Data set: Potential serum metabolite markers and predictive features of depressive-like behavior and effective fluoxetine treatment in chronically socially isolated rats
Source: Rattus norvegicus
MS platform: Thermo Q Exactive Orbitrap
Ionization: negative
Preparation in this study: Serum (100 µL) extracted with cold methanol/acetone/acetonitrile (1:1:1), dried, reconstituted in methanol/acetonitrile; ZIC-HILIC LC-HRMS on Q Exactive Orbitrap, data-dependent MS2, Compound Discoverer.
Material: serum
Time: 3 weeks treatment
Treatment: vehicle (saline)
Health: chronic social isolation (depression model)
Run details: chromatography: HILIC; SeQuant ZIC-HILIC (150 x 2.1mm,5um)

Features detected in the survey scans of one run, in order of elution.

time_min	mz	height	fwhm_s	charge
10.83	117.930	4.0e4	16	-
10.83	138.032	3.9e4	16	-
10.83	241.974	3.7e4	13	-
10.83	174.957	2.6e4	19	-
10.83	96.961	2.3e4	19	-
10.83	114.021	2.3e4	19	-
10.83	111.021	2.1e4	23	-
10.83	114.935	2.0e4	16	-
10.83	159.067	1.9e4	19	-
10.83	83.014	1.5e4	16	-
10.83	185.119	9.6e3	16	-
10.83	433.236	8.2e3	16	-
10.88	115.053	1.3e5	10	-
10.88	293.049	1.2e5	13	-
10.88	315.093	7.6e4	13	-
10.88	95.977	7.6e4	13	-
10.88	155.953	7.4e4	13	-
10.88	159.078	5.9e4	10	-
10.88	89.034	5.0e4	23	-
10.88	187.073	3.8e4	10	-
10.88	290.974	3.5e4	10	-
10.88	116.922	2.6e4	20	-
10.88	162.983	2.3e4	16	-
10.88	183.006	1.8e4	16	-
10.88	229.953	1.7e4	13	-
10.88	115.016	1.6e4	16	-
10.88	251.077	1.2e4	16	-
10.88	135.022	9.9e3	16	-
10.88	78.919	7.6e3	16	-
10.94	149.047	3.9e5	20	1
10.94	132.068	1.9e5	13	-
10.94	133.016	1.8e5	13	-
10.94	147.031	1.6e5	16	-
10.94	231.932	1.5e5	20	-
10.94	290.065	7.2e4	13	-
10.94	217.953	3.1e4	13	-
10.94	187.943	2.9e4	13	-
10.94	755.327	2.6e4	13	-
10.94	126.021	1.9e4	16	-
10.94	143.072	1.6e4	16	-
10.94	232.932	1.6e4	16	-
10.94	89.037	1.6e4	16	-
10.94	566.347	1.2e4	16	-
10.94	128.046	1.1e4	16	-
10.94	118.024	9.5e3	16	-
10.94	165.020	8.9e3	16	-
10.94	171.067	8.6e3	16	-
10.99	132.869	2.1e5	36	-
10.99	196.075	1.9e5	16	-
10.99	190.929	1.5e5	23	-
10.99	274.091	7.2e4	13	-
10.99	185.094	5.7e4	10	-
10.99	135.036	5.1e4	13	-
10.99	93.010	3.9e4	23	-
10.99	131.047	2.5e4	16	-
10.99	144.031	1.6e4	16	-
10.99	121.006	1.5e4	16	-
10.99	102.950	1.5e4	13	-
10.99	82.946	1.3e4	13	-
10.99	161.023	1.2e4	16	-
10.99	157.052	1.2e4	13	-
10.99	209.056	7.9e3	16	-
10.99	112.053	7.9e3	16	-
11.05	269.088	3.4e5	20	-
11.05	203.018	1.8e5	29	-
11.05	143.036	1.3e5	32	-
11.05	102.958	1.2e5	20	-
11.05	73.971	1.0e5	29	-
11.05	155.875	9.7e4	20	-
11.05	89.048	9.1e4	33	-
11.05	146.940	7.9e4	20	-
11.15	306.919	4.1e5	42	-
11.15	112.981	4.0e5	13	-
11.15	104.955	3.7e5	29	-
11.15	510.881	3.3e5	49	-
11.15	238.932	3.1e5	46	-
11.15	113.001	2.1e5	49	-
11.15	134.866	1.6e5	36	-
11.15	376.903	1.4e5	23	-
11.15	444.891	1.3e5	49	-
11.15	170.945	1.2e5	23	-
11.15	202.930	1.2e5	23	-
11.15	240.929	1.1e5	39	-
11.21	623.894	5.4e5	42	-
11.21	225.000	5.3e5	42	-
11.21	112.981	5.0e5	32	-
11.21	806.876	4.0e5	45	-
11.21	248.974	3.9e5	45	-
11.21	113.019	3.8e5	49	-
11.21	496.949	3.6e5	49	-
11.21	384.956	3.3e5	39	-
11.21	442.894	3.0e5	49	-
11.21	79.958	3.0e5	10	-
11.21	112.993	2.7e5	49	-
11.21	112.979	2.6e5	23	-
11.21	112.973	2.1e5	26	-
11.21	862.853	1.8e5	42	-
11.21	800.370	1.7e5	39	-
11.21	248.978	1.7e5	49	-
11.21	595.906	1.6e5	42	-
11.21	828.357	1.6e5	23	-
11.21	308.916	1.4e5	42	-
11.21	112.976	1.4e5	36	-
11.21	68.995	1.4e5	13	-
11.21	112.997	1.3e5	49	-
11.21	112.970	1.0e5	42	-
11.21	862.353	8.8e4	20	-
11.26	316.928	4.9e5	39	-
11.26	360.974	4.9e5	49	-
11.26	84.991	3.9e5	16	-
11.26	262.976	3.7e5	42	-
11.26	374.906	3.3e5	49	-
11.26	88.099	2.8e5	16	-
11.26	578.869	2.5e5	49	-
11.26	387.114	2.1e5	16	-
11.26	96.236	1.8e5	42	-
11.26	113.234	1.6e5	42	-
11.26	794.364	1.4e5	39	-
11.26	782.832	1.3e5	49	-
11.26	116.073	1.0e5	16	-
11.26	160.023	8.0e4	42	-
11.26	316.798	6.5e4	29	-
11.26	95.653	6.4e4	13	-
11.32	835.900	5.4e5	10	-
11.32	625.424	4.4e5	10	-
11.32	74.025	4.3e5	10	-
11.32	123.063	4.2e5	10	-
11.32	712.896	3.8e5	20	-
11.32	127.002	3.6e5	49	-
11.32	780.888	2.8e5	13	-
11.32	746.890	2.4e5	39	-
11.32	644.905	2.3e5	20	-
11.32	79.239	2.3e5	42	-
11.32	180.984	2.1e5	23	-
11.32	112.995	2.1e5	42	-
11.32	194.989	1.7e5	49	-
11.32	84.321	1.5e5	36	-
11.32	72.988	1.4e5	39	-
11.32	848.873	1.3e5	29	-
11.32	130.231	1.3e5	36	-
11.32	512.878	9.4e4	45	-
11.32	84.320	4.6e4	16	-
11.37	861.350	5.5e5	39	-
11.37	384.961	3.4e5	45	-
11.37	452.948	2.6e5	26	-
11.37	632.924	2.4e5	49	-
11.37	112.996	2.0e5	20	-
11.37	62.241	1.9e5	42	-
11.37	520.951	1.9e5	39	-
11.37	802.403	1.8e5	13	-
11.37	89.029	1.6e5	39	-
11.37	874.864	1.6e5	33	-
11.37	319.955	1.2e5	36	-
11.37	732.883	9.7e4	26	-
11.37	713.396	9.7e4	42	-
11.43	182.978	5.5e5	42	-
11.43	316.967	4.3e5	45	-
11.43	733.915	4.2e5	10	-
11.43	248.950	4.0e5	32	-
11.43	112.954	3.3e5	29	-
11.43	248.943	1.6e5	42	-
11.43	171.028	9.2e4	42	-
11.43	99.010	7.7e4	132	-
11.43	104.045	5.5e4	62	-
11.48	629.900	5.6e5	36	-
11.48	292.987	5.3e5	49	-
11.48	88.099	3.2e5	13	-
11.48	564.936	2.9e5	49	-
11.48	726.377	2.4e5	33	-
11.48	65.434	2.0e5	19	-
11.48	154.997	1.9e5	42	-
11.48	68.995	1.7e5	13	-
11.48	739.891	1.5e5	39	-
11.48	678.900	1.4e5	49	-
11.48	787.846	1.2e5	39	-
11.48	248.940	1.0e5	42	-
11.48	95.653	8.3e4	16	-
11.48	596.407	8.2e4	23	-
11.48	248.856	7.4e4	23	-
11.48	178.052	5.2e4	13	-
11.53	799.868	5.1e5	39	-
11.53	428.961	4.0e5	49	-
11.53	894.842	3.8e5	36	-
11.53	89.022	2.5e5	36	-
11.53	69.212	1.8e5	36	-
11.53	112.975	1.7e5	29	-
11.53	664.395	1.6e5	42	2
11.53	714.845	1.4e5	49	-
11.53	112.962	7.4e4	45	-
11.53	65.547	7.0e4	39	-
11.59	589.399	5.9e5	42	-
11.59	112.999	2.4e5	39	-
11.59	867.856	2.3e5	33	-
11.59	719.860	2.0e5	36	-
11.59	646.857	1.9e5	36	-
11.59	76.767	1.7e5	26	-
11.59	91.974	1.7e5	29	-
11.59	700.912	1.6e5	49	-
11.59	685.865	1.6e5	49	1
11.59	766.377	1.5e5	33	-
11.59	555.406	1.3e5	42	2
11.59	209.067	1.3e5	69	-
11.59	617.878	1.0e5	45	-
11.59	80.543	8.9e4	45	-
11.59	69.211	6.9e4	39	-
11.59	561.912	6.6e4	20	-
11.59	181.221	5.7e4	26	-
11.64	651.871	1.5e5	45	1
11.64	523.917	1.3e5	39	-
11.64	68.995	1.2e5	13	-
11.70	820.382	5.9e5	10	-
11.70	854.375	3.5e5	10	-
11.70	74.025	2.8e5	13	-
11.70	718.902	2.8e5	10	-
11.70	130.089	1.4e5	62	-
11.70	113.004	8.5e4	39	-
11.75	616.419	5.9e5	10	-
11.75	650.914	2.1e5	13	-
11.75	195.039	1.8e5	16	-
11.75	316.923	1.4e5	20	-
11.75	768.899	1.3e5	49	-
11.75	89.047	7.9e4	42	-
11.75	73.971	7.6e4	29	-
11.75	129.021	7.0e4	52	-
11.75	163.026	4.5e4	109	-
11.75	157.016	3.4e4	23	-
11.81	116.073	9.4e4	49	-
11.81	580.867	5.4e4	23	-
11.86	93.009	4.4e4	26	-
11.91	158.083	5.3e4	49	-
11.97	189.089	4.5e5	16	-
11.97	214.047	3.5e5	10	-
11.97	125.019	3.3e5	10	-
11.97	167.045	2.6e5	10	-
11.97	325.063	1.7e5	13	-
11.97	271.008	1.4e5	16	-
11.97	338.995	1.1e5	13	-
11.97	406.982	9.8e4	20	-
12.02	89.022	2.9e5	20	-
12.02	101.073	2.6e5	13	-
12.02	230.040	2.4e5	10	-
12.02	82.030	6.5e4	13	-
12.02	86.025	5.7e4	16	-
12.02	110.026	4.6e4	16	-
12.02	85.030	4.4e4	23	-
12.02	73.030	3.2e4	103	-
12.08	387.114	3.3e5	13	-
12.08	166.035	1.5e5	10	-
12.08	263.038	5.6e4	56	-
12.08	126.032	4.1e4	189	-
12.13	299.097	8.8e4	10	-
12.13	340.074	6.8e4	13	-
12.13	243.060	5.3e4	13	-
12.13	408.061	4.4e4	10	-
12.13	100.041	2.3e4	20	-
12.19	240.010	5.9e5	13	1
12.19	193.036	4.8e5	20	1
12.19	284.098	4.1e5	13	-
12.19	272.086	3.5e5	13	1
12.19	367.034	1.9e5	10	-
12.19	201.089	8.8e4	13	-
12.19	261.023	5.9e4	33	-
12.19	189.006	5.8e4	10	-
12.19	95.026	5.6e4	10	-
12.19	211.002	4.6e4	13	-
12.19	181.073	2.1e4	20	-
12.19	147.050	2.0e4	16	-
12.19	76.012	1.6e4	63	-
12.24	299.047	5.4e5	10	-
12.24	235.067	5.1e5	13	-
12.24	104.039	3.6e5	13	-
12.24	106.041	3.5e5	13	-
12.24	149.046	3.3e5	26	-
12.24	189.014	3.0e5	16	-
12.24	61.988	2.8e5	20	-
12.24	176.031	2.8e5	13	-
12.24	86.000	2.4e5	36	-
12.24	161.995	2.1e5	13	-
12.24	147.031	2.0e5	13	-
12.24	133.015	1.9e5	13	-
12.24	256.092	1.7e5	13	-
12.24	262.054	1.2e5	13	-
12.24	77.029	1.2e5	20	-
12.24	117.021	1.1e5	49	-
12.24	104.065	1.0e5	13	-
12.24	66.010	8.6e4	56	-
12.24	96.010	7.2e4	119	-
12.24	176.021	7.0e4	20	-
12.24	163.992	6.5e4	13	-
12.24	216.024	5.9e4	13	-
12.24	111.021	5.3e4	29	-
12.24	322.075	5.0e4	13	-
12.24	144.031	4.8e4	10	-
12.24	203.961	4.4e4	16	-
12.24	135.972	4.3e4	20	-
12.24	250.093	3.9e4	13	-
12.24	175.026	3.6e4	49	-
12.24	128.073	3.5e4	13	-
12.24	138.032	3.1e4	26	-
12.24	197.056	3.0e4	16	-
12.24	111.010	2.3e4	100	-
12.24	205.036	2.2e4	49	-
12.24	292.065	2.1e4	13	-
12.24	112.042	2.1e4	66	-
12.24	88.005	2.1e4	903	-
12.24	94.005	1.9e4	76	-
12.24	378.241	1.9e4	63	-
12.24	217.083	1.9e4	30	-
12.24	141.021	1.8e4	23	-
12.24	114.935	1.5e4	20	-
12.24	198.003	1.4e4	23	-
12.30	89.022	2.8e5	30	-
12.30	247.094	9.7e4	13	-
12.30	89.048	7.3e4	23	-
12.30	83.025	6.9e4	73	-
12.30	176.057	4.5e4	13	-
12.30	164.073	2.5e4	49	-
12.30	124.016	1.4e4	30	-
12.35	200.018	1.8e5	13	-
12.35	222.000	1.2e5	20	-
12.35	88.041	1.1e5	20	-
12.35	219.099	8.4e4	13	-
12.35	205.029	4.3e4	10	-
12.35	115.005	4.1e4	20	-
12.35	289.987	3.4e4	13	-
12.35	154.013	3.3e4	10	-
12.35	218.964	2.2e4	33	-
12.35	375.102	1.4e4	23	-
12.40	132.869	2.1e5	10	-
12.40	129.977	1.0e5	23	-
12.40	203.018	6.3e4	23	-
12.40	292.987	3.6e4	16	-
12.40	154.997	1.5e4	16	-
12.40	257.076	1.2e4	16	-
12.40	242.052	1.2e4	20	-
12.40	162.895	1.0e4	23	-
12.40	203.937	9.5e3	16	-
12.40	158.980	8.6e3	16	-
12.46	452.923	3.9e4	16	-
12.46	520.910	2.1e4	13	-
12.46	300.193	2.0e4	30	-
12.46	306.919	1.4e4	16	-
12.46	324.093	1.2e4	60	-
12.46	126.906	1.1e4	16	-
12.46	326.903	1.1e4	16	-
12.46	106.006	9.0e3	16	-
12.46	89.008	8.9e3	20	-
12.46	264.934	8.9e3	30	-
12.51	132.869	3.1e5	13	-
12.51	134.866	2.2e5	20	-
12.51	227.104	1.5e5	30	1
12.51	128.961	1.2e5	96	-
12.51	155.875	9.5e4	23	-
12.51	307.115	9.4e4	33	1
12.51	136.864	9.1e4	20	-
12.51	140.987	6.3e4	76	-
12.51	157.873	4.9e4	20	-
12.51	308.099	4.5e4	49	-
12.51	230.065	3.7e4	13	-
12.51	351.057	3.4e4	13	-
12.51	92.929	2.5e4	30	-
12.51	360.974	2.4e4	16	-
12.51	94.926	1.9e4	16	-
12.51	251.077	1.9e4	76	-
12.51	295.091	1.8e4	16	-
12.51	428.961	1.7e4	16	-
12.51	277.054	1.7e4	16	-
12.51	178.881	1.6e4	26	-
12.51	130.959	1.4e4	40	-
12.51	238.950	1.2e4	16	-
12.51	496.949	1.1e4	13	-
12.51	161.023	9.8e3	37	-
12.51	332.922	9.2e3	13	-
12.51	319.228	8.2e3	57	-
12.51	564.937	7.7e3	13	-
12.51	142.983	7.0e3	20	-
12.57	201.039	2.9e5	23	-
12.57	174.003	2.6e5	23	-
12.57	269.088	1.4e5	26	1
12.57	307.065	2.4e4	77	-
12.57	119.948	1.6e4	16	-
12.57	240.947	1.2e4	13	-
12.57	166.052	9.5e3	17	-
12.57	394.890	9.5e3	13	-
12.62	89.034	4.5e4	39	-
12.68	185.057	3.9e5	13	-
12.68	225.050	2.0e5	13	-
12.68	131.090	6.8e4	13	-
12.68	141.068	6.7e4	13	-
12.68	378.051	4.7e4	20	-
12.68	422.127	4.5e4	10	-
12.68	173.963	2.4e4	30	-
12.68	446.038	2.3e4	20	-
12.68	140.011	1.2e4	76	-
12.68	163.041	7.8e3	37	-
12.74	75.009	4.6e5	30	-
12.74	175.087	3.0e5	13	1
12.74	132.081	3.0e5	10	-
12.74	149.047	2.6e5	17	1
12.74	147.031	2.3e5	13	-
